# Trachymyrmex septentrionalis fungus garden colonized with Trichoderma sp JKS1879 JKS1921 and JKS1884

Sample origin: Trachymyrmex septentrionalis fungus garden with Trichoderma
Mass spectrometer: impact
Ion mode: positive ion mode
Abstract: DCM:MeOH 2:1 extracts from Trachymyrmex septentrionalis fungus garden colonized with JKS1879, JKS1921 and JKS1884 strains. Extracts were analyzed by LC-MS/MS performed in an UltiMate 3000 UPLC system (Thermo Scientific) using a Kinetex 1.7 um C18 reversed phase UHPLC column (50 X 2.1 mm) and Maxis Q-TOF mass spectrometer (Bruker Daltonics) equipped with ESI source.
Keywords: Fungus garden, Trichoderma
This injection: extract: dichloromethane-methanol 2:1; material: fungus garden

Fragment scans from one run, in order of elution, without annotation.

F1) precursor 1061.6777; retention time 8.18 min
587.3545  0.144, 589.3353  0.223, 603.3494  0.186, 629.3687  0.169, 643.3747  0.168, 715.4353  0.147, 729.4504  0.133, 733.4478  0.156, 741.4595  0.188, 755.4655  0.249,
756.4694  0.139, 813.4803  0.152, 901.5689  0.227, 933.5544  0.158, 934.5564  0.150, 973.5878  0.376, 974.5805  0.237, 1061.6772  1.000

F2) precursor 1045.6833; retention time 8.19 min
333.2046  0.133, 587.3557  0.105, 617.3618  0.090, 629.3672  0.120, 755.4675  0.106, 771.4630  0.101, 773.4843  0.105, 797.4797  0.135, 827.5649  0.105, 851.5652  0.096,
883.5890  0.113, 885.5619  0.188, 886.5828  0.115, 917.5596  0.113, 957.5922  0.427, 958.5997  0.280, 1043.6636  0.181, 1045.6871  1.000

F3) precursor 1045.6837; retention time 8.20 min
333.2043  0.083, 739.4799  0.108, 741.4583  0.086, 755.4709  0.121, 771.4602  0.078, 773.4825  0.108, 797.4854  0.128, 867.5648  0.083, 883.5842  0.095, 885.5719  0.224,
886.5787  0.115, 899.5899  0.109, 917.5555  0.086, 957.5936  0.467, 958.5984  0.239, 959.6018  0.088, 1043.6709  0.098, 1045.6841  1.000

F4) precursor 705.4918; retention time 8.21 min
184.0750  0.671, 207.1005  0.276, 211.0587  0.201, 223.1307  0.168, 263.1260  0.217, 311.1458  0.152, 335.1483  0.170, 445.2557  0.157, 446.2624  0.169, 463.2650  0.880,
464.2686  0.237, 487.2656  1.000, 488.2704  0.320, 557.3441  0.219, 575.3542  0.543, 576.3593  0.171, 617.4025  0.601, 618.4060  0.244

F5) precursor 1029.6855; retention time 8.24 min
351.1856  0.116, 515.3301  0.147, 517.2734  0.132, 533.3417  0.131, 617.3641  0.130, 655.3790  0.115, 701.4639  0.141, 781.5004  0.120, 851.5631  0.153, 867.5549  0.131,
870.5598  0.114, 885.5653  0.166, 939.5870  0.294, 940.5985  0.152, 941.5965  0.246, 942.5999  0.149, 1027.6780  0.332, 1029.6840  1.000

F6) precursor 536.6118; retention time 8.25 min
284.3301  0.036, 285.3377  0.008, 534.5955  0.019, 536.6114  1.000

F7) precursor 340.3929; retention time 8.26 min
256.2624  0.072, 257.2667  0.016, 298.3092  0.184, 299.3133  0.028, 338.3411  0.018, 340.3931  1.000

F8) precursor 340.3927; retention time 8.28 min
256.2636  0.039, 257.2698  0.008, 298.3106  0.103, 299.3151  0.020, 338.3396  0.007, 338.3785  0.005, 340.3930  1.000

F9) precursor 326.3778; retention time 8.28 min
95.0963  0.020, 102.1015  0.020, 119.0889  0.018, 159.1232  0.019, 177.1737  0.025, 186.1894  0.020, 215.2085  0.022, 243.1077  0.021, 247.1151  0.019, 268.2647  0.024,
269.3061  0.022, 284.3374  0.081, 285.3365  0.054, 287.2787  0.020, 293.3051  0.020, 297.2328  0.019, 324.3148  0.049, 326.3767  1.000

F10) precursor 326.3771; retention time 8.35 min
102.0965  0.032, 130.1257  0.041, 131.1275  0.026, 184.0351  0.024, 200.2025  0.072, 284.2959  0.767, 285.2970  0.106, 286.2942  0.028, 324.3281  0.042, 326.3739  1.000

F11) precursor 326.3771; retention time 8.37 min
100.0793  0.026, 110.1109  0.025, 111.0865  0.036, 149.1394  0.024, 157.1099  0.037, 172.1699  0.022, 184.2226  0.022, 212.0746  0.032, 225.1134  0.020, 228.2456  0.020,
242.2579  0.021, 284.2942  0.114, 284.3361  0.027, 285.2898  0.048, 290.0385  0.035, 309.2341  0.022, 324.3185  0.040, 326.3769  1.000

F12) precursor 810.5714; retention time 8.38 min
184.0767  0.115, 185.0432  0.189, 201.0389  0.894, 202.0464  0.203, 203.0536  0.619, 312.1180  0.289, 313.1239  0.182, 330.1519  0.134, 348.2874  0.422, 418.3274  0.358,
419.3282  0.152, 432.3430  0.293, 582.3591  0.303, 610.3975  0.183, 611.3999  0.292, 640.4031  0.276, 792.5596  0.164, 810.5723  1.000

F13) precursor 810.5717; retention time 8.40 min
184.0734  0.214, 201.0397  0.493, 203.0536  0.314, 313.1205  0.124, 340.3946  1.000, 341.3990  0.186, 348.2880  0.251, 361.1915  0.310, 413.2642  0.130, 417.2546  0.297,
417.3675  0.111, 418.3259  0.260, 432.3450  0.203, 473.3186  0.294, 582.3559  0.156, 611.3974  0.146, 640.3999  0.142, 810.5756  0.369

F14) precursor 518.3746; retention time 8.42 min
249.0686  0.059, 305.1294  0.255, 306.1330  0.056, 361.1917  1.000, 362.1947  0.212, 417.2543  0.390, 418.2569  0.102, 473.3160  0.146, 474.3208  0.038

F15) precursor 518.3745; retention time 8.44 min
249.0700  0.065, 305.1298  0.287, 306.1337  0.056, 361.1915  1.000, 362.1952  0.222, 417.2544  0.350, 418.2584  0.117, 473.3176  0.115

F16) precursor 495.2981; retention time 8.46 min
97.1105  0.014, 112.1172  0.015, 151.1531  0.012, 171.0159  0.013, 191.0721  0.013, 239.2374  0.028, 240.2711  0.012, 242.2872  0.015, 269.3076  0.013, 270.3148  0.022,
291.1748  0.013, 300.3211  0.026, 356.2169  0.012, 455.3784  0.013, 492.5154  0.018, 492.5480  0.020, 493.3472  0.012, 495.2977  1.000

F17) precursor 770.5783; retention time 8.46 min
138.0953  0.708, 156.1048  0.234, 184.0754  1.000, 272.2387  0.154, 273.2209  0.237, 276.2656  0.123, 282.2811  0.218, 290.2456  0.594, 291.2345  0.226, 300.2883  0.396,
301.2922  0.113, 308.2617  0.163, 402.3368  0.117, 420.3448  0.479, 421.3521  0.135, 438.3560  0.216, 572.5027  0.167, 590.5116  0.177

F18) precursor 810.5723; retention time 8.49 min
340.3955  0.103, 348.2867  0.054, 354.4068  0.076, 384.1638  0.095, 640.4016  0.050, 666.4187  1.000, 667.4229  0.411, 668.4252  0.088, 778.5429  0.056, 792.5622  0.110,
793.5602  0.045, 810.5726  0.230

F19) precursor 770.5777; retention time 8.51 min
126.0950  0.191, 138.0943  0.936, 139.0963  0.132, 156.1054  0.347, 184.0748  0.913, 272.2371  0.211, 273.2229  0.343, 282.2737  0.222, 290.2470  1.000, 291.2411  0.252,
300.2896  0.397, 308.2585  0.251, 402.3376  0.197, 420.3477  0.764, 421.3483  0.203, 438.3549  0.260, 590.5165  0.180, 591.5220  0.176

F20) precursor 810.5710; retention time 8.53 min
146.9837  0.035, 184.0731  0.074, 289.2230  0.031, 313.1231  0.031, 340.3932  0.257, 341.3901  0.037, 348.2905  0.066, 354.4091  0.062, 384.1591  0.080, 640.3973  0.076,
666.4183  1.000, 667.4209  0.266, 668.4243  0.063, 669.4433  0.059, 778.5502  0.031, 792.5529  0.072, 793.5641  0.048, 810.5792  0.141

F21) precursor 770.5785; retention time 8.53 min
108.0843  0.064, 138.0936  0.141, 184.0745  1.000, 259.2435  0.102, 273.2195  0.112, 276.2690  0.082, 282.2770  0.079, 290.2472  0.297, 291.2308  0.053, 294.2798  0.110,
300.2893  0.150, 308.2602  0.068, 354.4102  0.054, 378.3350  0.054, 408.3487  0.058, 420.3472  0.087, 438.3517  0.078, 594.5480  0.084

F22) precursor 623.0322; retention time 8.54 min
287.9497  0.039, 289.9430  0.043, 331.9536  0.108, 351.9623  0.065, 393.9696  0.173, 413.9763  0.120, 415.9722  0.121, 455.9848  0.188, 457.9825  0.057, 475.9936  0.166,
476.3327  0.062, 477.9880  0.365, 478.9885  0.063, 540.0060  0.960, 541.0060  0.089, 558.0146  0.308, 620.7037  0.233, 623.0316  1.000

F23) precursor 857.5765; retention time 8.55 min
181.0496  0.257, 240.0617  0.316, 335.2150  0.232, 365.1574  0.288, 393.3482  0.245, 411.3609  0.469, 433.2529  0.301, 457.2580  0.298, 545.3462  0.329, 587.3452  0.253,
617.3679  0.500, 629.3707  0.226, 657.3963  0.380, 729.4601  0.273, 751.4751  0.247, 769.4836  1.000, 770.4851  0.282, 857.5764  0.376

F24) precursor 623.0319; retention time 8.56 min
289.9413  0.069, 291.9361  0.045, 331.9515  0.109, 351.9583  0.079, 373.9636  0.059, 393.9706  0.237, 413.9757  0.166, 415.9705  0.148, 455.9871  0.200, 457.9819  0.063,
475.9936  0.225, 477.9887  0.445, 478.9823  0.051, 540.0058  1.000, 541.0076  0.121, 558.0155  0.366, 620.7044  0.212, 623.0323  0.872

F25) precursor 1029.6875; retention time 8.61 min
317.2081  0.165, 333.2039  0.208, 335.2188  0.262, 445.2552  0.138, 571.3630  0.199, 629.3611  0.153, 755.4729  0.190, 769.4908  0.149, 779.5056  0.143, 781.4877  0.181,
795.5024  0.159, 853.5022  0.438, 854.5200  0.214, 923.5950  0.198, 941.5990  1.000, 942.6041  0.415, 943.6052  0.192, 1029.6868  0.796

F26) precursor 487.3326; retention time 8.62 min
99.0494  0.031, 187.0518  0.041, 263.0824  0.315, 264.0853  0.030, 319.1455  0.611, 320.1471  0.143, 375.2068  1.000, 376.2094  0.195, 431.2712  0.093, 432.2739  0.045

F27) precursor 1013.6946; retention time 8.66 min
335.2203  0.218, 617.3638  0.161, 667.4536  0.160, 683.4425  0.201, 727.4721  0.168, 739.4727  0.175, 741.4866  0.177, 773.4907  0.206, 813.5115  0.203, 837.5131  0.229,
885.5837  0.203, 907.6008  0.173, 908.5991  0.163, 923.5867  0.195, 925.6011  0.858, 926.6036  0.498, 1011.6695  0.291, 1013.6896  1.000

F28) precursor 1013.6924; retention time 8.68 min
335.2209  0.186, 557.3406  0.178, 685.3884  0.174, 701.4578  0.247, 741.4921  0.223, 743.4674  0.167, 755.4750  0.239, 797.4869  0.211, 813.5094  0.173, 837.5110  0.212,
853.5748  0.203, 867.5903  0.166, 885.5743  0.206, 925.6019  0.996, 926.6043  0.586, 927.6138  0.252, 1011.6741  0.196, 1013.6923  1.000

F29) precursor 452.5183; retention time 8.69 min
95.0504  0.008, 142.1245  0.019, 174.1531  0.008, 184.2008  0.007, 187.0364  0.008, 200.2381  0.036, 228.2711  0.009, 282.3153  0.021, 283.2681  0.027, 284.3374  0.025,
300.1585  0.007, 300.3271  0.228, 301.3316  0.027, 384.4099  0.011, 450.5078  0.010, 452.5172  1.000

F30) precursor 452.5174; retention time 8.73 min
200.2328  0.017, 228.2695  0.015, 282.3106  0.021, 284.3296  0.023, 300.3283  0.296, 301.3268  0.037, 341.3965  0.009, 450.4970  0.014, 452.5171  1.000

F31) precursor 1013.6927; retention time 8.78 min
333.2056  0.272, 539.3338  0.241, 667.4595  0.243, 699.4475  0.273, 701.4621  0.254, 739.4796  0.286, 741.4971  0.291, 781.4977  0.272, 795.4684  0.328, 851.5709  0.277,
883.5711  0.284, 885.5711  0.556, 923.5881  0.773, 924.5805  0.332, 925.6005  0.649, 926.5966  0.363, 1011.6666  0.553, 1013.6812  1.000

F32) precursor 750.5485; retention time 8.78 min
107.0893  0.008, 121.1055  0.010, 161.1355  0.010, 184.0739  0.008, 211.1256  0.009, 217.0889  0.011, 313.2743  0.009, 320.2561  0.017, 354.4047  0.016, 355.4053  0.015,
423.2786  0.010, 486.3907  0.008, 488.4162  0.009, 491.3705  0.019, 570.4865  0.010, 747.8621  0.011, 748.5360  0.012, 750.5497  1.000

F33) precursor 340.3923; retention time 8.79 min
338.3398  0.091, 340.3925  1.000

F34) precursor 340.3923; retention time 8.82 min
338.3397  0.028, 340.3920  1.000

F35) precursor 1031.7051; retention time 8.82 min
335.2197  0.172, 531.3318  0.197, 605.3653  0.183, 617.3560  0.172, 629.3700  0.353, 643.3779  0.230, 741.4564  0.209, 742.4755  0.152, 755.4662  0.280, 781.4871  0.179,
795.4655  0.161, 871.5977  0.212, 872.6115  0.185, 901.5800  0.173, 902.5724  0.170, 943.6206  0.854, 944.6196  0.404, 1031.7051  1.000

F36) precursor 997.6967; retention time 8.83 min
335.2123  0.179, 351.2105  0.179, 557.3678  0.178, 741.4907  0.184, 757.4943  0.328, 758.4906  0.177, 781.4904  0.187, 797.5179  0.338, 867.5645  0.312, 869.5717  0.475,
891.5788  0.192, 907.5865  0.741, 908.5964  0.377, 909.6060  0.703, 910.6086  0.402, 979.6707  0.177, 995.6829  0.699, 997.6999  1.000

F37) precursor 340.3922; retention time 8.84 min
338.3416  0.017, 340.3925  1.000

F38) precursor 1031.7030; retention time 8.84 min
335.2216  0.277, 429.2243  0.217, 461.2485  0.200, 589.3386  0.430, 629.3739  0.504, 643.3832  0.337, 668.4516  0.232, 715.4515  0.259, 739.4705  0.365, 741.4478  0.343,
769.4869  0.216, 781.4960  0.279, 783.5018  0.199, 903.5846  0.560, 943.6213  0.351, 944.6248  0.219, 1029.6892  0.265, 1031.7030  1.000

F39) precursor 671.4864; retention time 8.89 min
139.0400  0.175, 209.1170  0.192, 223.1298  0.176, 247.1313  0.216, 335.2167  0.401, 359.2502  0.224, 391.2419  0.272, 431.2794  0.532, 432.2758  0.265, 445.2936  0.210,
487.3307  0.153, 488.3517  0.163, 542.3903  0.542, 583.3976  1.000, 584.4066  0.426, 653.4750  0.258, 654.4836  0.171, 671.4877  0.328

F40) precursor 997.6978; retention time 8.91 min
181.0483  0.221, 517.3521  0.222, 597.3756  0.256, 685.4675  0.198, 739.4780  0.269, 757.4900  0.349, 780.5155  0.181, 781.4998  0.211, 796.5709  0.238, 821.5302  0.238,
822.5172  0.196, 867.5565  0.241, 869.5916  0.211, 891.6017  0.311, 909.6041  1.000, 910.6100  0.705, 995.6912  0.346, 997.6938  0.693

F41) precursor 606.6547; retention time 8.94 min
125.1034  0.018, 138.0975  0.018, 239.2355  0.018, 267.2690  0.064, 290.2424  0.032, 296.3342  0.105, 297.3346  0.044, 313.2692  0.021, 323.3274  0.072, 340.3968  0.036,
352.3934  0.086, 356.3895  0.019, 451.2380  0.026, 507.3868  0.032, 508.4074  0.039, 590.6534  0.030, 604.6755  0.061, 606.6543  1.000

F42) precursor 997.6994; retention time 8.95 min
335.2197  0.379, 517.3484  0.175, 685.4623  0.201, 757.4857  0.469, 758.4899  0.217, 781.4974  0.282, 797.5215  0.277, 821.5148  0.260, 851.5689  0.245, 869.5748  0.267,
891.6016  0.423, 892.6144  0.189, 907.5884  0.209, 909.6127  1.000, 910.6116  0.654, 911.6125  0.199, 979.6906  0.225, 997.6978  0.835

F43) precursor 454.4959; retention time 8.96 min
282.3148  0.063, 300.3253  1.000, 301.3283  0.203, 452.5174  0.737

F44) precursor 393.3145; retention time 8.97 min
134.1006  0.043, 183.1203  0.082, 185.1353  0.054, 197.1345  0.055, 199.1150  0.067, 209.1335  0.063, 213.1278  0.063, 214.1354  0.054, 215.1492  0.047, 224.1517  0.059,
241.1614  0.065, 251.1846  0.045, 253.1604  0.213, 267.1685  0.091, 268.1823  1.000, 269.1873  0.302, 284.3312  0.046, 393.3125  0.351

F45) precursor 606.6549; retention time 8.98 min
97.1107  0.020, 138.0947  0.022, 227.1351  0.026, 267.2686  0.043, 268.2737  0.025, 269.1730  0.020, 282.3153  0.022, 284.3365  0.025, 285.3300  0.019, 290.2502  0.036,
296.3285  0.093, 323.3281  0.070, 324.3322  0.020, 352.3925  0.076, 507.4115  0.025, 590.6558  0.044, 604.6477  0.048, 606.6551  1.000

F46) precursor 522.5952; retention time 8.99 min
107.0931  0.013, 109.0716  0.013, 239.2422  0.013, 242.2879  0.017, 256.0627  0.017, 260.1648  0.107, 266.1164  0.014, 267.2661  0.016, 268.2987  0.035, 270.3185  0.044,
271.3222  0.015, 284.3304  0.036, 296.3323  0.021, 328.3596  0.049, 356.4100  0.014, 520.5096  0.015, 520.5813  0.061, 522.5946  1.000

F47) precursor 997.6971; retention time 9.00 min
335.2169  0.377, 433.2596  0.260, 557.3468  0.283, 669.4069  0.344, 685.4209  0.281, 685.4631  0.261, 739.4799  0.271, 757.4873  0.608, 781.4854  0.415, 851.5850  0.288,
869.5825  0.659, 870.5745  0.469, 907.5826  0.303, 908.5948  0.264, 909.6029  1.000, 910.6176  0.465, 995.6843  0.395, 997.6982  0.863

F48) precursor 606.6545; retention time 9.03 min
150.1017  0.023, 267.2732  0.054, 284.3344  0.040, 296.3333  0.148, 297.3295  0.017, 298.3373  0.020, 300.3117  0.018, 323.3243  0.053, 324.3369  0.030, 340.3997  0.025,
352.3911  0.064, 353.3938  0.019, 354.3752  0.027, 391.2062  0.024, 503.3352  0.021, 590.6655  0.030, 604.6716  0.021, 606.6566  1.000

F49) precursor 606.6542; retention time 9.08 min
267.2695  0.046, 268.2751  0.021, 282.3140  0.021, 284.3279  0.023, 296.3270  0.076, 300.3220  0.027, 326.3795  0.024, 352.3643  0.024, 352.3946  0.046, 353.3992  0.024,
391.1975  0.075, 447.2634  0.072, 503.3290  0.061, 504.3310  0.029, 590.6575  0.032, 604.6348  0.053, 604.6796  0.043, 606.6549  1.000

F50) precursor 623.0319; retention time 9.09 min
289.9427  0.077, 290.9275  0.058, 331.9550  0.095, 351.9588  0.082, 353.9543  0.053, 373.9616  0.058, 393.9698  0.238, 413.9741  0.145, 415.9724  0.146, 455.9868  0.178,
457.9848  0.069, 475.9922  0.253, 477.9881  0.357, 540.0059  1.000, 541.0084  0.095, 558.0173  0.250, 620.7042  0.463, 623.0308  0.813

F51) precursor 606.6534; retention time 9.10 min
95.0923  0.029, 195.0978  0.040, 267.2717  0.092, 284.3251  0.031, 296.3277  0.098, 300.3300  0.026, 323.3328  0.062, 326.3750  0.029, 340.3940  0.045, 352.4017  0.089,
354.4070  0.031, 503.3230  0.022, 564.4218  0.026, 590.6570  0.050, 591.6320  0.023, 603.4759  0.027, 604.6663  0.050, 606.6546  1.000

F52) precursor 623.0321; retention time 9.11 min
269.9366  0.067, 289.9431  0.094, 290.9270  0.069, 311.9450  0.061, 331.9562  0.145, 351.9604  0.094, 393.9678  0.268, 413.9770  0.170, 415.9737  0.159, 455.9878  0.172,
457.9824  0.078, 475.9903  0.234, 477.9886  0.502, 540.0063  1.000, 541.0089  0.125, 558.0170  0.328, 620.7057  0.566, 623.0323  0.899

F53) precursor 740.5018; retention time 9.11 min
109.1033  0.139, 144.1049  0.131, 236.1486  0.227, 474.3760  0.650, 475.3844  0.326, 500.3918  0.322, 509.2460  0.144, 527.2585  0.297, 535.2964  0.484, 583.3198  0.488,
591.3593  0.419, 592.3631  0.236, 639.3904  0.203, 647.4188  0.500, 648.4254  0.252, 695.4333  0.203, 737.5993  0.191, 738.6187  1.000

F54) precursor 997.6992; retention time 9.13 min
317.2088  0.227, 335.2175  0.521, 597.3741  0.339, 645.3980  0.225, 669.3996  0.335, 709.4326  0.222, 725.4995  0.351, 739.4766  0.259, 757.4903  0.234, 779.5056  0.242,
780.5166  0.225, 821.5179  0.719, 822.5245  0.341, 891.5987  0.372, 892.6024  0.249, 909.6110  1.000, 910.6157  0.516, 997.6989  0.609

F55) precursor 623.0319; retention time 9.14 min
289.9440  0.059, 311.9495  0.052, 329.9561  0.055, 331.9522  0.080, 351.9603  0.069, 373.9683  0.049, 393.9682  0.195, 413.9750  0.139, 415.9719  0.147, 455.9869  0.168,
457.9868  0.056, 475.9946  0.182, 477.9901  0.396, 540.0060  1.000, 541.0074  0.114, 558.0165  0.350, 620.7062  0.544, 623.0320  0.819

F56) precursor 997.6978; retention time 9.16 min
223.1319  0.230, 317.2047  0.256, 335.2166  0.523, 557.3455  0.255, 573.3685  0.245, 597.3762  0.231, 627.3904  0.246, 669.3975  0.349, 739.4742  0.292, 757.4873  0.364,
781.4872  0.658, 782.4849  0.344, 821.5253  0.506, 822.5201  0.246, 891.6014  0.262, 909.6076  1.000, 910.6126  0.475, 997.6977  0.636

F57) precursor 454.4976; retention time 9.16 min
282.3145  0.072, 300.3249  1.000, 301.3288  0.166, 452.5194  0.417

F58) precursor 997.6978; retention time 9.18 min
335.2195  0.363, 445.2541  0.296, 557.3409  0.388, 629.3687  0.613, 669.3995  0.611, 670.3962  0.308, 685.4644  0.369, 739.4774  0.363, 740.4803  0.364, 757.4875  0.423,
763.4690  0.280, 781.4868  1.000, 782.4879  0.393, 851.5660  0.370, 869.5803  0.388, 909.6049  0.577, 910.6140  0.403, 997.6964  0.535

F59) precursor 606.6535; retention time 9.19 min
111.0901  0.017, 185.1398  0.017, 267.2709  0.068, 282.3163  0.026, 284.3329  0.043, 296.3339  0.076, 297.3425  0.017, 323.3303  0.053, 340.3917  0.021, 352.3927  0.089,
353.3985  0.025, 354.3739  0.026, 356.3886  0.023, 494.4904  0.024, 590.6587  0.056, 604.4826  0.042, 604.6397  0.064, 606.6562  1.000

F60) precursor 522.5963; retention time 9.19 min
123.1174  0.013, 239.2337  0.026, 260.1746  0.021, 267.2674  0.032, 268.2997  0.050, 270.3074  0.041, 271.3106  0.019, 272.3082  0.014, 282.3150  0.023, 284.3277  0.016,
296.3237  0.017, 328.3536  0.019, 329.3631  0.016, 363.1463  0.015, 519.5416  0.013, 520.5812  0.022, 520.6084  0.025, 522.5935  1.000

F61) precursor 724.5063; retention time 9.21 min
206.1923  0.603, 493.2478  0.326, 495.2636  0.406, 511.2596  0.858, 549.3098  0.684, 550.3160  0.214, 551.3273  0.251, 567.3233  1.000, 568.3231  0.258, 605.3740  0.891,
606.3785  0.286, 607.3915  0.211, 623.3855  0.850, 624.3871  0.390, 661.4409  0.823, 662.4409  0.346, 679.4457  0.863, 680.4525  0.297

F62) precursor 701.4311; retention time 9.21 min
137.1055  0.017, 149.1336  0.016, 171.1210  0.020, 173.1219  0.021, 184.0775  0.035, 186.1118  0.017, 189.1340  0.019, 209.1310  0.028, 211.1558  0.017, 303.2036  0.019,
409.2509  0.024, 471.3359  0.019, 483.3160  0.019, 681.4796  0.017, 682.4738  0.023, 699.4088  0.019, 699.5294  0.020, 701.4288  1.000

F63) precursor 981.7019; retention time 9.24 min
335.2192  0.179, 581.3867  0.135, 669.4678  0.174, 685.4636  0.142, 711.4815  0.167, 741.4967  0.311, 742.4928  0.156, 753.4973  0.137, 764.5258  0.147, 781.5229  0.252,
805.5186  0.230, 806.5270  0.207, 875.5983  0.253, 876.6107  0.253, 893.6121  1.000, 894.6147  0.500, 963.7006  0.187, 981.7004  0.571

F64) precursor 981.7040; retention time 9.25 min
317.2061  0.198, 335.2185  0.200, 557.3771  0.162, 629.3997  0.160, 711.4877  0.170, 723.4901  0.164, 741.4928  0.375, 742.4992  0.232, 764.5191  0.173, 780.5772  0.185,
781.5276  0.383, 805.5119  0.195, 852.6047  0.196, 875.6005  0.332, 893.6110  1.000, 894.6171  0.443, 963.7005  0.222, 981.7003  0.630

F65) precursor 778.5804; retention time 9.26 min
155.1077  0.009, 184.0745  0.023, 215.0752  0.007, 221.2378  0.008, 223.0703  0.009, 227.1422  0.008, 241.0583  0.008, 348.2896  0.008, 417.2991  0.007, 421.2465  0.008,
616.5222  0.010, 706.6255  0.024, 707.6384  0.019, 708.6334  0.015, 737.5558  0.008, 765.5732  0.008, 775.8948  0.013, 778.5816  1.000

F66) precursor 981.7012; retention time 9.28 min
335.2196  0.216, 541.3497  0.295, 669.4682  0.342, 701.4676  0.220, 723.4946  0.194, 741.4909  0.528, 742.4966  0.254, 765.4924  0.602, 766.4933  0.429, 781.5281  0.243,
835.5734  0.302, 836.5824  0.188, 853.5791  0.817, 854.5862  0.340, 875.5964  0.220, 893.6116  1.000, 894.6226  0.511, 981.7064  0.790

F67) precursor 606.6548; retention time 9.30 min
149.1367  0.025, 267.2682  0.078, 268.2705  0.027, 284.3345  0.040, 296.3318  0.120, 297.3362  0.028, 298.3464  0.025, 300.3286  0.020, 323.3309  0.083, 340.3871  0.029,
352.3925  0.085, 364.1757  0.032, 590.5853  0.021, 590.6480  0.041, 591.6637  0.032, 604.6423  0.026, 604.6742  0.038, 606.6537  1.000

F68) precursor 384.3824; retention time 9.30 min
211.0989  0.051, 267.2675  1.000, 268.2719  0.107, 282.3159  0.438, 283.3185  0.168, 284.3316  0.324, 296.2963  0.250, 300.3216  0.283, 314.3120  0.068, 315.3229  0.067,
336.3631  0.052, 338.3791  0.104, 340.3543  0.174, 341.3655  0.145, 368.3866  0.116, 381.3843  0.084, 382.4025  0.347, 382.4409  0.644

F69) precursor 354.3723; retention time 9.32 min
312.3600  0.015, 352.3585  0.012, 354.3732  1.000

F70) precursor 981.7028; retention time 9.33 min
317.2092  0.296, 685.4635  0.408, 701.4543  0.311, 725.4619  0.634, 726.4626  0.463, 741.4886  0.572, 742.4884  0.382, 765.4962  0.435, 766.5079  0.318, 835.5740  0.425,
836.5814  0.318, 853.5891  1.000, 854.5871  0.511, 891.6046  0.629, 892.5917  0.401, 893.6190  0.590, 979.6965  0.379, 981.7020  0.755

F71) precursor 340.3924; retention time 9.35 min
195.0630  0.011, 214.2148  0.009, 218.0916  0.014, 256.2584  0.009, 322.3438  0.020, 323.3537  0.013, 338.3313  0.038, 340.3932  1.000

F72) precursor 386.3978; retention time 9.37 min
282.3152  0.795, 283.3174  0.197, 284.3307  1.000, 285.3326  0.172, 300.3247  0.894, 301.3285  0.187, 338.3781  0.038, 368.3865  0.207, 369.3935  0.049

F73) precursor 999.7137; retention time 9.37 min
207.0999  0.354, 335.2254  0.330, 445.2570  0.323, 557.3439  0.553, 629.3648  0.781, 630.3740  0.459, 657.3930  0.310, 669.3928  0.804, 685.4613  0.321, 739.4783  0.423,
757.4925  0.413, 781.4887  0.628, 782.4879  0.360, 823.5423  0.335, 852.5602  0.318, 911.6270  1.000, 912.6330  0.709, 999.7171  0.571

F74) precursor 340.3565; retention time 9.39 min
95.0917  0.014, 97.1078  0.020, 98.1047  0.037, 111.1204  0.007, 123.1223  0.013, 126.1299  0.010, 169.1796  0.008, 206.0101  0.007, 253.2783  0.009, 294.3199  0.008,
296.3317  0.008, 298.2231  0.007, 298.3036  0.009, 322.3459  0.118, 323.3473  0.033, 324.3575  0.015, 338.3411  0.008, 340.3554  1.000
